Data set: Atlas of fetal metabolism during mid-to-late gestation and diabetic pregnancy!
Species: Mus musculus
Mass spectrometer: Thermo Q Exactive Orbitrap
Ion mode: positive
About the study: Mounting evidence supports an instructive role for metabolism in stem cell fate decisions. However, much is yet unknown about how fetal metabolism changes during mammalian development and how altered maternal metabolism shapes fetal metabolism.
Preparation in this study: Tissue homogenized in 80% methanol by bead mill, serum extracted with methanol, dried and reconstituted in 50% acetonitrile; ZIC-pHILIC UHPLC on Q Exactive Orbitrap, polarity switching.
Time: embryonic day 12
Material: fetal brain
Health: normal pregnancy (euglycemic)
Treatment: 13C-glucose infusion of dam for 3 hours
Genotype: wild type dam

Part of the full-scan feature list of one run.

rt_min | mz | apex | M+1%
5.45 | 148.115 | 2.1e4 | -
5.45 | 250.127 | 2.0e4 | -
5.45 | 174.997 | 1.8e4 | -
5.45 | 192.049 | 1.7e4 | -
5.45 | 281.112 | 1.4e4 | -
5.50 | 378.131 | 1.6e5 | 17
5.50 | 118.083 | 1.5e5 | -
5.50 | 214.098 | 1.5e5 | -
5.50 | 217.067 | 1.3e5 | 13
5.50 | 212.104 | 1.3e5 | -
5.50 | 212.111 | 8.8e4 | -
5.50 | 240.107 | 7.3e4 | -
5.50 | 292.149 | 7.1e4 | -
5.50 | 330.129 | 6.9e4 | -
5.50 | 166.107 | 5.9e4 | -
5.50 | 266.073 | 5.8e4 | -
5.50 | 312.164 | 4.9e4 | -
5.50 | 277.084 | 4.4e4 | -
5.50 | 500.294 | 2.8e4 | -
5.50 | 339.174 | 2.7e4 | -
5.50 | 274.174 | 2.1e4 | -
5.50 | 212.068 | 2.1e4 | -
5.50 | 152.037 | 2.0e4 | -
5.50 | 177.086 | 2.0e4 | -
5.50 | 288.201 | 2.0e4 | -
5.50 | 182.101 | 1.7e4 | -
5.50 | 250.037 | 1.5e4 | -
5.50 | 187.070 | 1.3e4 | -
5.55 | 356.216 | 1.5e5 | 21
5.55 | 212.013 | 1.0e5 | -
5.55 | 212.102 | 7.9e4 | -
5.55 | 399.356 | 6.7e4 | -
5.55 | 400.112 | 3.9e4 | -
5.55 | 245.075 | 3.5e4 | -
5.55 | 188.091 | 3.4e4 | -
5.55 | 244.110 | 3.4e4 | -
5.55 | 304.148 | 2.9e4 | -
5.55 | 196.063 | 2.9e4 | -
5.55 | 155.009 | 2.7e4 | -
5.55 | 384.177 | 2.6e4 | -
